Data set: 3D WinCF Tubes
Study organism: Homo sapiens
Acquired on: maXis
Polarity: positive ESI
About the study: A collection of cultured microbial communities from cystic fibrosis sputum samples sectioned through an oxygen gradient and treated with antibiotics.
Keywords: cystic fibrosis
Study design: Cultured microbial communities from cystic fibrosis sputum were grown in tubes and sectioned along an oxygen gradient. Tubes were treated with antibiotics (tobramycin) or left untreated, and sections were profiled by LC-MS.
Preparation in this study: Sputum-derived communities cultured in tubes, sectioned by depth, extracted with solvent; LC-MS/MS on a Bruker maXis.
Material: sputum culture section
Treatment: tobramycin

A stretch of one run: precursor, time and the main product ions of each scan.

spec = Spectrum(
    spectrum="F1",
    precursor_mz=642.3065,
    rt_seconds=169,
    mz=[126.049,127.087,143.112,145.099,171.072,171.978,188.120,232.074,350.176,471.714,500.217,556.748,557.253,558.755],
    intensity=[25,23,34,24,26,24,23,21,21,100,23,91,50,27]
)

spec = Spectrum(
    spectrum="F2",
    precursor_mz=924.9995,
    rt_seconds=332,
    mz=[134.994,177.062,229.134,296.855,411.164,425.144,708.746,741.863,863.100,921.646,922.012,922.204,923.011,923.119],
    intensity=[7,6,7,6,6,10,6,6,6,6,100,7,31,8]
)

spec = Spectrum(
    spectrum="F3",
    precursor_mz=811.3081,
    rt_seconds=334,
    mz=[125.031,162.044,184.067,396.840,409.150,409.159,420.276,425.135,426.133,427.128,428.134,452.953,616.818,638.899],
    intensity=[17,14,28,17,15,19,18,100,58,22,20,14,20,18]
)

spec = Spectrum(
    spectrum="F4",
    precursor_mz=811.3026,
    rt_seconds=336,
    mz=[186.078,188.914,205.126,423.997,425.131,425.184,426.142,427.134,429.093,516.025,520.184,543.082,555.836,650.757],
    intensity=[14,15,18,16,100,19,34,36,13,16,15,14,13,13]
)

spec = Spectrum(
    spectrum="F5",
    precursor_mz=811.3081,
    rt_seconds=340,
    mz=[125.033,188.810,277.146,288.793,329.278,331.073,409.150,425.137,425.195,426.140,427.139,600.312,644.171,789.957],
    intensity=[6,6,7,6,6,6,7,100,9,37,13,6,6,6]
)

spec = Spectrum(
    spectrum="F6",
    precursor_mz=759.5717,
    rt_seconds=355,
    mz=[126.948,131.084,139.045,156.117,168.033,184.071,185.108,223.149,239.929,243.145,376.029,377.044,491.095,506.899],
    intensity=[8,11,8,8,10,100,9,11,8,8,9,8,9,8]
)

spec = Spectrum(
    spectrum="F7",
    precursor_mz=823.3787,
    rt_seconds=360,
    mz=[310.136,316.059,318.070,322.913,342.212,437.193,438.193,439.194,440.195,629.044,633.079,683.602,715.005,750.083],
    intensity=[7,5,5,6,5,100,26,10,8,5,5,5,5,5]
)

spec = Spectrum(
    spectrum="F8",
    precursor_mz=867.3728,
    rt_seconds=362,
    mz=[97.063,117.090,119.084,135.001,173.114,251.048,437.193,453.167,454.171,455.167,456.163,528.720,607.170,781.061],
    intensity=[2,2,2,2,2,2,5,100,22,10,2,2,2,2]
)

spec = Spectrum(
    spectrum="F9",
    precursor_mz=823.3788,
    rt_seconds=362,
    mz=[155.963,255.210,265.008,272.152,278.827,341.316,394.010,437.193,438.194,439.202,440.204,731.015,736.313,740.067],
    intensity=[7,7,9,7,7,8,7,100,31,7,11,7,7,8]
)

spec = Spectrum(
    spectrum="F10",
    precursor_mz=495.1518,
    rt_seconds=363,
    mz=[98.972,113.013,128.102,176.074,231.085,244.866,265.212,305.699,310.161,436.890,437.192,438.201,439.199,459.177],
    intensity=[13,14,13,14,13,12,14,14,13,16,100,37,13,12]
)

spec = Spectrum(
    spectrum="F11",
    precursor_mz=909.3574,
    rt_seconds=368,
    mz=[415.234,437.192,438.194,491.133,491.183,492.206,493.339,494.338,495.151,496.155,497.152,499.161,500.171,512.905],
    intensity=[5,100,29,9,5,6,9,5,16,8,14,13,6,5]
)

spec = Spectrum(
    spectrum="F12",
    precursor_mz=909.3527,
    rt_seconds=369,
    mz=[415.203,437.192,437.245,438.195,439.200,444.530,470.133,489.277,491.127,492.151,495.149,496.164,497.149,498.148],
    intensity=[6,100,12,18,15,6,6,5,24,6,31,7,11,7]
)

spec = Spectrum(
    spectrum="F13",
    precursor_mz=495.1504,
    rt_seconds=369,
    mz=[84.079,87.929,173.092,184.073,231.139,243.272,257.080,293.177,297.118,321.888,365.083,437.193,438.200,476.178],
    intensity=[11,9,10,25,8,8,9,9,10,8,11,100,22,9]
)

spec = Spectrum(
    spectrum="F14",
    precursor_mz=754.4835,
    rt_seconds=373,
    mz=[149.086,184.070,385.845,415.228,437.192,437.253,438.193,439.198,440.203,480.801,551.098,626.100,656.464,663.312],
    intensity=[6,18,5,6,100,5,20,7,7,6,5,6,5,6]
)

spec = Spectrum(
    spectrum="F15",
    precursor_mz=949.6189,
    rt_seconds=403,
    mz=[104.106,105.104,133.067,387.095,457.151,496.339,496.417,497.346,497.401,498.272,498.339,518.323,519.326,779.360],
    intensity=[10,9,11,9,11,100,11,39,12,14,15,13,18,10]
)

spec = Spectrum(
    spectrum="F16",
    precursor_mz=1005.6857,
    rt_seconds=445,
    mz=[104.103,184.073,356.892,430.192,524.371,525.368,526.291,526.377,546.357,707.069,726.556,774.291,897.591,1002.602],
    intensity=[13,12,7,6,100,57,8,9,19,7,6,6,7,7]
)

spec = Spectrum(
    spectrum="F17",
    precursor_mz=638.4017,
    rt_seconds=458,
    mz=[114.038,166.054,184.033,184.072,211.050,310.304,328.838,336.335,437.197,442.291,455.334,498.391,520.315,638.408],
    intensity=[11,11,11,100,16,10,10,13,10,10,11,11,10,10]
)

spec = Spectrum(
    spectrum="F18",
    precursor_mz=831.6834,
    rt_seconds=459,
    mz=[104.104,121.877,133.095,184.071,185.072,221.143,239.239,283.019,337.281,422.014,467.225,649.513,689.640,831.684],
    intensity=[7,8,6,100,15,8,7,8,6,6,6,11,17,6]
)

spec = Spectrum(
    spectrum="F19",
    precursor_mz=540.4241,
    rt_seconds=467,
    mz=[81.070,102.087,104.104,123.114,166.157,184.072,185.079,258.118,283.262,340.316,341.329,366.335,538.335,540.428],
    intensity=[15,35,19,22,14,74,28,16,32,100,16,14,14,32]
)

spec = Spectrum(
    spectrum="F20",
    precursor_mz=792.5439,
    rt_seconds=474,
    mz=[107.048,109.100,155.006,184.072,195.010,207.135,238.054,264.280,533.417,605.551,606.550,633.497,634.508,790.639],
    intensity=[9,9,9,100,9,9,9,9,14,26,15,9,8,11]
)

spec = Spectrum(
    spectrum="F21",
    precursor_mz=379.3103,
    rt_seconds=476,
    mz=[109.101,124.995,164.825,166.060,182.079,184.070,195.093,196.090,200.041,210.193,213.164,293.185,321.226,379.310],
    intensity=[5,5,4,4,10,7,9,4,4,5,5,4,5,100]
)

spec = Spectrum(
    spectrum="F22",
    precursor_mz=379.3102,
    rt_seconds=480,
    mz=[81.068,97.061,130.065,154.033,181.074,182.081,183.085,184.073,191.060,195.086,245.049,313.200,347.792,379.311],
    intensity=[5,5,5,5,6,20,12,5,5,11,5,5,5,100]
)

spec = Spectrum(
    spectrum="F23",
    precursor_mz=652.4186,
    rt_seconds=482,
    mz=[89.109,97.036,125.095,140.065,184.072,185.074,198.142,214.142,245.139,249.149,270.178,511.400,512.397,513.397],
    intensity=[14,15,15,13,36,13,12,18,25,13,13,100,55,16]
)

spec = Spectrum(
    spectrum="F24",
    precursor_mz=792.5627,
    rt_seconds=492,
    mz=[111.116,184.070,186.075,267.263,352.286,374.298,535.430,605.552,606.554,607.545,649.518,653.554,789.602,789.648],
    intensity=[7,100,6,8,6,11,9,21,9,7,6,7,8,7]
)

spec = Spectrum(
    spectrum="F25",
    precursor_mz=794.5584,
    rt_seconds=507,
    mz=[123.111,124.998,184.071,185.073,341.310,535.433,536.435,605.550,606.554,617.512,618.519,635.524,636.523,737.466],
    intensity=[20,17,100,23,14,36,26,35,18,27,21,26,23,22]
)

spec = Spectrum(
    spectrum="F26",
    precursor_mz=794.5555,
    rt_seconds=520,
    mz=[155.100,184.072,185.074,199.153,265.257,442.359,476.327,495.406,535.430,605.546,606.566,618.508,635.532,659.284],
    intensity=[25,100,43,30,19,20,21,30,20,50,40,20,23,35]
)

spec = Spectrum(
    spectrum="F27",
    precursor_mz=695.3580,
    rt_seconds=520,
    mz=[184.072,192.139,250.768,469.129,525.172,581.241,582.244,583.256,637.306,637.428,638.315,639.299,659.287,660.290],
    intensity=[39,10,10,10,17,54,27,12,36,10,19,11,100,16]
)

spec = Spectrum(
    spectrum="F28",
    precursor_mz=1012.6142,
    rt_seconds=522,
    mz=[120.101,175.890,272.149,371.782,372.342,376.318,377.167,377.260,377.318,378.330,380.359,659.286,660.293,782.557],
    intensity=[7,7,7,8,7,100,7,7,33,13,11,17,9,8]
)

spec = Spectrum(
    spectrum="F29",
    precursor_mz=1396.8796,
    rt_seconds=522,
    mz=[184.074,610.300,629.528,740.500,743.516,756.548,758.581,760.462,760.584,760.694,761.585,762.579,787.613,798.524],
    intensity=[20,10,10,10,10,24,17,10,100,10,50,14,13,10]
)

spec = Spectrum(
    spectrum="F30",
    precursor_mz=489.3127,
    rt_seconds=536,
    mz=[95.090,101.071,135.052,135.114,199.050,200.057,251.039,298.251,301.211,307.111,327.251,423.323,482.552,489.313],
    intensity=[10,12,10,17,9,10,10,10,10,10,10,11,10,100]
)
